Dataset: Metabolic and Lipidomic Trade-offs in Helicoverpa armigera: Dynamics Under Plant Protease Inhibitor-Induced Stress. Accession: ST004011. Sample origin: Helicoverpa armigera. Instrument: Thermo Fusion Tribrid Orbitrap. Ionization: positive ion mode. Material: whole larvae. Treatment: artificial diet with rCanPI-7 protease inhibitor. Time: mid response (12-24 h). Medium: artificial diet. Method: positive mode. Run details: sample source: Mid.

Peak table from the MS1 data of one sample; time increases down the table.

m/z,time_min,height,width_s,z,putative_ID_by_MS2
258.108,0.59,9.7e6,9,1,
440.211,0.59,2.0e6,7,1,
277.103,0.66,8.4e6,9,1,
296.064,0.66,6.3e6,11,1,
285.098,0.69,1.2e6,11,1,
262.236,0.75,1.6e6,9,1,
552.326,0.84,1.9e6,11,1,
290.267,0.87,3.8e6,9,1,
367.185,0.87,1.8e6,13,1,
365.170,0.87,1.4e6,13,1,
443.230,0.90,2.4e6,9,1,
443.308,0.90,1.3e6,13,1,
297.240,0.90,1.3e6,11,1,C18H33O3+
425.133,0.93,8.1e6,9,1,
369.201,0.93,4.4e6,13,1,
425.298,0.93,3.0e6,11,1,C23H41N2O5+
466.313,0.93,1.3e6,11,1,glycocholic acid; C26H43NO6 [M+H]+
387.177,0.96,7.8e6,11,1,
353.227,0.96,1.9e6,11,1,
313.235,0.96,1.8e6,13,1,C18H33O4+
404.204,0.96,1.6e6,11,1,C22H30NO6+
432.235,0.96,1.3e6,13,1,C24H34NO6+
295.225,0.99,3.5e6,16,1,C18H31O3+
534.315,1.02,4.8e6,11,1,
536.331,1.02,4.1e6,9,1,
393.283,1.05,3.8e6,9,1,
376.257,1.05,2.3e6,9,1,
318.298,1.08,3.1e7,9,1,
274.281,1.08,2.2e6,12,1,
415.208,1.08,1.3e6,11,1,
274.272,1.11,3.9e8,11,1,
274.265,1.17,2.3e6,11,1,
387.190,1.25,1.2e6,11,1,
288.288,1.28,1.8e7,16,1,
272.257,1.28,5.3e6,11,1,C16H34NO2+
425.298,1.28,3.2e6,13,1,
290.267,1.28,2.0e6,13,1,
256.262,1.28,1.9e6,9,1,
407.288,1.28,1.2e6,13,1,FA 18:3 amide of glutamine; C23H38N2O4 [M+H]+
277.214,1.31,1.9e6,21,1,
279.230,1.34,4.4e6,13,1,
297.240,1.34,4.1e6,13,1,C18H33O3+
351.191,1.34,2.9e6,16,1,
295.225,1.34,2.7e6,18,-,
353.206,1.34,2.7e6,13,1,
520.264,1.34,2.0e6,14,1,C24H43NO9P+
286.308,1.34,1.4e6,11,1,
315.251,1.34,1.3e6,13,1,
337.232,1.37,1.0e7,13,1,
335.217,1.37,4.6e6,14,1,
313.235,1.37,1.9e6,13,1,C18H33O4+
392.252,1.40,1.8e6,11,-,C21H34N3O4+
492.305,1.52,2.5e6,16,1,
346.329,1.58,8.9e6,11,1,
302.303,1.61,1.2e8,11,1,
597.299,1.64,3.7e6,16,1,
337.271,1.64,3.0e6,18,1,
542.320,1.67,3.5e6,13,1,
854.546,1.67,1.8e6,9,1,
518.321,1.70,1.9e8,14,1,
540.302,1.70,1.7e7,18,1,
522.278,1.70,1.4e7,18,1,
556.276,1.70,4.7e6,16,1,
993.588,1.70,2.3e6,11,1,
335.256,1.70,2.0e6,13,1,
1035.634,1.70,1.2e6,7,1,
476.274,1.73,4.5e7,14,1,C23H43NO7P+
498.256,1.73,2.2e6,16,1,C23H42NO7P [M+Na]+
518.312,1.73,2.0e6,16,-,
579.289,1.73,1.9e6,20,1,
836.536,1.73,1.3e6,11,1,
258.277,1.76,3.3e6,13,1,
856.562,1.76,2.3e6,13,1,
484.230,1.76,1.4e6,13,1,
468.305,1.79,8.6e6,13,1,C22H47NO7P+
478.318,1.79,4.9e6,13,1,
316.319,1.82,7.6e6,26,1,C19H42NO2+
506.321,1.82,2.2e6,13,1,
407.288,1.82,1.5e6,13,1,FA 18:3 amide of glutamine; C23H38N2O4 [M+H]+
480.305,1.82,1.2e6,13,1,
357.272,1.86,3.3e6,13,1,Gln-C14:0; C19H36N2O4 [M+H]+
372.308,1.89,1.2e6,13,1,
300.288,1.95,1.7e6,11,1,
494.321,1.98,1.6e7,15,1,
516.303,1.98,1.8e6,11,1,
393.258,1.98,1.7e6,17,1,
277.214,2.07,3.7e6,15,1,C18H29O2+
317.206,2.07,2.6e6,11,1,
349.232,2.07,1.3e6,15,1,
351.248,2.10,4.1e6,11,1,
295.225,2.10,2.0e6,17,1,C18H31O3+
311.256,2.10,1.2e6,17,1,C19H35O3+
485.286,2.13,2.0e6,11,-,C29H41O6+
502.313,2.16,1.3e6,11,1,C29H44NO6+
542.318,2.19,4.1e7,9,1,C26H50NO7P [M+Na]+
1061.647,2.19,1.3e7,7,1,C52H100N2NaO14P2+
558.292,2.19,7.5e6,7,1,
836.535,2.19,2.3e6,7,1,
801.982,2.19,2.2e6,7,2,
383.288,2.19,1.4e6,13,-,C21H39N2O4+
610.305,2.19,1.4e6,5,-,
482.321,2.22,2.7e6,17,1,
520.337,2.25,1.0e9,23,1,
1039.665,2.25,6.5e7,12,1,
502.326,2.25,3.3e6,17,1,
521.316,2.25,2.0e6,24,-,
520.327,2.28,1.7e7,24,1,
520.314,2.28,7.3e6,24,1,
478.290,2.31,1.6e8,21,1,
997.618,2.31,3.0e7,17,1,
520.319,2.31,8.7e6,21,1,
337.271,2.31,7.8e6,16,1,
520.307,2.31,2.9e6,23,1,
520.373,2.31,1.7e6,23,-,
955.572,2.34,8.8e6,17,1,
524.294,2.37,3.0e6,28,1,C24H46NO9P [M+H]+
1019.601,2.37,2.8e6,31,-,
500.271,2.37,2.4e6,37,1,
424.339,2.42,1.1e7,14,1,C25H46NO4+
409.303,2.48,2.7e7,14,1,C23H41N2O4+
504.320,2.48,3.0e6,26,1,
431.285,2.48,2.2e6,21,1,C23H40N2NaO4+
950.614,2.48,2.0e6,16,1,
508.336,2.54,1.9e6,16,1,
1020.604,2.57,1.4e6,30,1,
374.360,2.63,4.1e6,14,1,C22H48NO3+
849.663,2.66,1.2e6,11,1,
330.334,2.69,5.9e7,14,1,C20H44NO2+
838.551,2.75,1.2e6,16,1,
284.329,2.87,2.3e6,16,1,
814.552,2.93,2.4e6,11,1,
286.308,2.93,1.9e6,16,1,
496.337,2.96,1.2e8,14,1,C24H51NO7P+
518.319,2.96,1.4e7,16,1,
534.292,2.96,1.9e6,14,1,
1013.648,2.96,1.6e6,11,1,C48H100N2NaO14P2+
356.350,3.05,1.2e7,21,1,
400.339,3.16,7.4e6,14,1,C23H46NO4+
385.303,3.22,6.0e6,16,1,Gln-C16:0; C21H40N2O4 [M+H]+
612.321,3.22,1.4e6,11,1,
544.334,3.25,3.1e7,37,1,C26H52NO7P [M+Na]+
560.307,3.25,3.3e6,34,1,
1039.663,3.25,1.4e6,14,1,
522.352,3.28,5.0e8,16,1,C26H53NO7P+
1043.696,3.28,1.9e7,11,1,C52H105N2O14P2+
1065.678,3.28,7.6e6,16,1,C52H104N2NaO14P2+
1017.681,3.28,3.5e6,12,1,
454.290,3.28,2.4e6,16,1,LPE 16:0; C21H44NO7P [M+H]+
805.006,3.28,2.1e6,16,2,
504.342,3.28,1.7e6,16,1,
522.382,3.31,1.4e6,14,-,
480.305,3.34,4.4e7,16,1,C23H47NO7P+
1001.650,3.34,6.0e6,11,1,
522.334,3.34,3.5e6,16,1,
1023.632,3.34,2.0e6,14,1,
502.287,3.34,1.9e6,34,1,C23H46NNaO7P+
959.603,3.34,1.3e6,12,1,
339.287,3.37,2.3e6,16,1,C21H39O3+
522.343,3.43,3.4e6,9,-,
426.355,3.49,1.7e7,16,1,CAR 18:1; C25H47NO4 [M+H]+
309.240,3.55,3.9e6,20,1,
277.214,3.55,1.5e6,20,1,C18H29O2+
433.301,3.55,1.4e6,18,1,
411.319,3.58,8.0e6,16,1,C23H43N2O4+
1006.631,3.64,4.5e6,13,1,
485.286,3.67,2.2e7,16,1,C29H41O6+
502.313,3.67,1.7e7,16,1,C29H44NO6+
530.344,3.67,4.6e6,45,-,
548.367,3.67,3.7e6,16,1,
1028.613,3.67,3.4e6,14,1,
507.268,3.73,7.4e6,74,1,
531.347,3.76,1.5e6,45,-,
510.352,3.88,3.7e6,16,1,
480.334,3.94,2.0e6,14,1,
523.242,4.06,3.7e6,41,1,
402.391,4.33,2.1e6,16,1,C24H52NO3+
358.365,4.42,3.5e7,14,1,C22H48NO2+
534.448,4.45,1.5e6,13,1,
377.263,4.57,2.1e6,27,1,
311.256,4.69,3.6e6,14,1,C19H35O3+
279.230,4.69,1.3e6,16,1,
315.251,4.81,1.2e7,14,1,Dibutyl sebacate; C18H34O4 [M+H]+
337.232,4.81,5.4e6,13,1,
259.188,4.81,1.8e6,14,1,
360.308,4.81,1.3e6,13,1,
695.387,4.90,1.5e6,13,1,
682.358,4.93,1.9e6,11,1,
654.328,4.96,9.7e6,13,1,
674.458,4.96,5.8e6,16,1,
679.414,4.96,4.1e6,16,1,
659.283,4.96,2.5e6,13,1,
637.301,4.96,2.2e6,13,1,
428.370,5.02,8.6e6,18,1,
427.300,5.05,5.1e6,13,1,
546.350,5.17,3.3e6,13,1,C26H54NNaO7P+
524.368,5.20,1.3e7,16,1,LPC 18:0; C26H54NO7P [M+H]+
482.321,5.20,1.2e6,18,1,
601.367,5.23,2.1e6,13,1,
596.412,5.26,1.7e6,15,1,
563.345,5.36,4.5e6,15,1,
541.363,5.36,1.6e6,15,1,
428.407,5.54,4.4e6,13,1,
353.264,5.60,3.5e6,22,1,
532.396,5.72,7.4e6,13,1,C32H54NO5+
560.427,5.72,1.4e6,9,1,
437.338,5.75,5.4e6,13,1,
455.349,5.75,4.7e6,13,1,
537.351,5.84,5.0e6,17,1,
640.474,5.87,2.5e6,35,1,
379.279,5.87,2.3e6,17,1,
523.372,5.90,2.9e7,13,1,
545.428,5.90,2.2e6,13,1,
423.359,5.93,2.7e7,15,1,
441.370,5.93,9.0e6,15,1,C30H49O2+
405.349,5.93,5.9e6,15,1,
539.346,5.93,3.6e6,13,1,
518.417,5.93,2.9e6,15,1,C32H56NO4+
501.390,5.93,2.1e6,15,1,C32H53O4+
624.479,6.03,1.8e6,37,1,
546.448,6.06,1.5e6,28,1,
521.357,6.40,1.6e6,13,1,
516.401,6.40,1.4e6,11,1,C32H54NO4+
565.361,6.58,2.5e6,14,1,
456.402,6.82,2.4e6,15,1,C27H54NO4+
455.331,6.85,5.1e6,11,1,
814.554,6.85,1.9e6,15,1,
527.333,6.85,1.3e6,29,1,
703.521,6.91,1.3e6,15,1,
439.315,7.16,1.1e7,9,1,C27H44NaO3+
816.570,7.16,3.0e6,24,1,
838.552,7.16,2.1e6,13,1,
455.289,7.16,2.0e6,9,1,
406.326,7.16,1.2e6,35,1,
434.360,7.19,2.3e7,11,1,C27H48NO3+
357.313,7.19,1.1e7,11,1,C25H41O+
339.302,7.19,3.7e6,11,1,
456.438,7.22,1.8e7,13,1,
381.295,7.34,4.1e6,15,1,
703.521,7.49,1.5e6,13,1,
818.585,7.64,1.5e6,35,1,
391.282,7.73,2.1e6,15,1,
925.514,7.82,1.3e6,29,1,
796.543,7.94,3.0e6,25,1,C44H78NO9P [M+H]+
798.559,8.01,2.8e6,24,1,C44H81NO9P+
484.469,8.46,6.8e7,17,1,C30H62NO3+
615.455,8.46,5.2e6,9,1,C36H64NaO6+
705.537,8.46,2.2e6,15,1,
575.463,8.46,1.7e6,11,1,
727.518,8.46,1.3e6,7,1,
610.500,8.49,3.9e6,13,1,
632.390,8.49,3.0e6,13,1,
617.472,8.49,2.3e6,8,1,
666.526,8.49,1.9e6,13,1,
615.364,8.49,1.5e6,13,1,
668.542,8.52,2.4e6,21,1,
675.672,8.59,1.6e7,12,1,C44H87N2O2+
338.339,8.59,1.1e7,13,1,C22H44NO+
360.321,8.59,1.4e6,10,1,
934.634,8.62,1.2e7,10,1,
939.589,8.62,2.4e6,10,1,
772.544,8.65,1.2e6,17,1,
673.497,8.68,3.5e6,23,1,
431.176,8.71,1.8e7,13,1,
800.575,8.74,2.2e6,32,1,
707.552,8.74,1.3e6,28,1,
798.559,8.78,4.6e6,22,1,C44H81NO9P+
482.360,8.90,1.7e6,13,1,
381.370,8.93,4.3e6,13,1,
687.526,8.96,1.1e7,11,1,
709.508,8.96,1.4e6,15,1,
556.526,9.02,1.5e6,15,1,C34H70NO4+
612.516,9.05,2.6e6,24,1,
617.471,9.18,1.5e6,26,1,C36H66NaO6+
736.486,9.21,1.8e6,13,1,C41H71NO8P+
502.422,9.24,1.8e7,13,1,C32H56NO3+
507.377,9.24,5.1e6,13,1,
425.375,9.24,2.1e6,13,1,
778.533,9.27,1.1e7,15,1,C44H76NO8P [M+H]+
675.513,9.27,4.1e6,26,-,
530.453,9.27,1.6e6,15,1,
649.497,9.33,1.4e6,19,1,
556.526,9.36,3.6e6,15,1,
676.516,9.36,1.7e6,26,1,
800.575,9.39,5.4e6,24,1,
670.558,9.39,1.2e6,26,1,
559.468,9.49,2.6e6,30,1,
577.479,9.49,1.8e6,19,1,
655.487,9.49,1.4e6,19,1,
774.559,9.49,1.3e6,26,1,
673.523,9.52,5.4e6,15,1,C37H73N2O6P [M+H]+
599.461,9.52,3.0e6,30,1,
728.518,9.61,4.2e6,15,1,C40H75NO8P+
663.526,9.64,8.0e6,13,1,C39H71N2O6+
653.471,9.64,2.5e6,17,1,
648.515,9.64,1.3e6,15,1,
512.501,9.67,2.8e8,13,1,C32H66NO3+
689.542,9.67,9.4e6,17,1,
534.482,9.67,1.2e6,9,1,C32H65NNaO3+
512.483,9.70,1.4e6,13,1,
712.486,9.70,1.2e6,24,-,C39H70NO8P [M+H]+
804.549,9.76,9.9e6,13,1,
826.531,9.76,1.2e6,11,1,C46H78NO8P [M+Na]+
754.533,9.80,2.1e7,15,1,
760.484,9.80,4.3e6,15,1,C41H72NO8P [M+Na]+
597.445,9.80,3.7e6,11,1,
711.524,9.80,2.5e6,17,1,C41H72N2NaO6+
776.515,9.80,2.3e6,9,1,
782.465,9.80,1.2e6,9,1,
431.349,9.83,9.7e6,15,1,
633.492,9.83,3.1e6,15,1,
738.502,9.86,7.1e7,13,1,C41H73NO8P+
592.490,9.86,1.2e7,18,1,
575.463,9.86,6.5e6,16,1,
447.344,9.86,1.5e6,18,1,
780.549,9.89,5.2e8,11,1,
802.530,9.89,3.6e7,13,1,C44H78NO8P [M+Na]+
852.554,9.89,2.7e6,16,1,C43H79O13P [M+NH4]+
781.509,9.89,1.5e6,11,1,
780.507,9.92,3.1e6,13,1,
780.516,9.92,2.7e6,11,1,
870.517,9.92,2.2e6,16,1,
780.495,9.92,1.2e6,11,1,
675.539,9.95,4.2e7,11,1,C37H75N2O6P [M+H]+
697.521,9.95,3.0e6,11,1,C37H75N2NaO6P+
595.509,9.95,2.7e6,13,-,
803.032,9.95,2.3e6,11,1,
665.542,9.95,1.6e6,24,1,C39H73N2O6+
700.487,9.95,1.3e6,17,1,C38H71NO8P+
409.401,9.98,3.3e6,14,1,C27H53O2+
584.557,10.01,1.3e6,15,1,
471.380,10.07,5.5e6,13,1,C31H51O3+
535.468,10.07,2.1e6,26,1,C34H63O4+
506.417,10.07,1.3e6,15,1,C31H56NO4+
553.479,10.10,1.7e6,14,1,
687.539,10.10,1.5e6,21,1,C38H75N2O6P [M+H]+
717.549,10.13,5.3e6,17,1,
764.539,10.13,4.3e6,17,1,C40H75O10P [M+NH4]+
562.487,10.13,2.3e6,26,-,
688.487,10.13,1.8e6,15,1,
615.494,10.13,1.3e6,15,1,
650.531,10.16,8.9e6,15,1,C39H68O6 [M+NH4]+
655.486,10.16,5.1e6,15,1,
878.569,10.16,3.4e6,26,1,C45H81O13P [M+NH4]+
596.521,10.20,5.0e6,19,1,C36H70NO5+
579.495,10.20,4.6e6,19,1,C36H67O5+
601.476,10.20,4.3e6,17,1,
691.560,10.20,1.5e6,36,1,
742.532,10.23,6.5e6,14,1,C41H76NO8P [M+H]+
768.549,10.23,5.9e6,19,1,
786.523,10.23,1.7e6,19,-,C42H76NO10P [M+H]+
633.505,10.23,1.3e6,17,1,
752.515,10.26,4.2e6,10,1,C40H76NO8P [M+Na]+
730.534,10.32,5.4e7,13,1,C40H77NO8P+
778.531,10.32,4.3e6,11,1,
677.556,10.32,2.5e6,11,1,
396.417,10.32,1.6e6,7,-,
762.501,10.36,7.8e6,9,1,C41H74NO8P [M+Na]+
561.484,10.36,6.5e6,25,-,C36H65O4+
568.492,10.36,5.8e6,19,1,
659.509,10.36,3.6e6,11,1,
736.485,10.36,2.7e6,7,1,C39H72NO8P [M+Na]+
802.591,10.36,1.5e6,28,1,C44H85NO9P+
727.572,10.36,1.2e6,12,-,C41H79N2O6P [M+H]+
740.521,10.39,2.9e8,11,1,
756.553,10.39,1.2e8,28,1,
714.504,10.39,8.6e7,9,1,PE 34:3; C39H72NO8P [M+H]+
806.567,10.39,6.3e6,7,1,C46H80NO8P [M+H]+
551.465,10.39,5.7e6,16,1,
295.226,10.39,1.7e6,21,1,C18H31O3+
690.562,10.42,3.4e6,14,-,
599.502,10.42,2.0e6,10,1,
202.077,10.42,1.5e6,9,-,
782.570,10.47,1.8e9,28,1,
793.558,10.47,2.1e6,28,2,
783.627,10.47,1.6e6,31,-,
789.102,10.47,1.4e6,15,-,
782.537,10.50,2.2e7,14,1,
782.528,10.50,1.4e7,19,1,
783.530,10.50,6.2e6,24,1,
689.559,10.50,6.1e6,19,-,
782.516,10.50,4.5e6,24,1,
719.571,10.53,4.1e6,17,1,
701.559,10.56,2.9e7,21,1,C39H77N2O6P [M+H]+
597.529,10.56,2.8e6,22,1,
731.572,10.56,1.6e6,19,1,
776.120,10.56,1.4e6,17,-,
782.626,10.59,3.1e6,29,-,
1184.341,10.59,2.0e6,22,-,
782.637,10.59,1.7e6,22,-,
782.613,10.64,7.1e6,29,-,
596.525,10.64,6.3e6,21,-,C36H70NO5+
794.564,10.64,1.6e6,19,-,
880.591,10.70,8.2e6,19,1,PI 36:2; C45H83O13P [M+NH4]+
1184.843,10.70,3.1e6,21,2,
864.566,10.70,1.4e6,16,-,
603.535,10.70,1.2e6,17,1,
766.559,10.70,1.2e6,17,1,C40H77O10P [M+NH4]+
661.528,10.73,2.0e7,14,1,C36H74N2O6P+
796.592,10.73,1.9e6,14,1,
570.510,10.73,1.6e6,24,-,C34H68NO5+
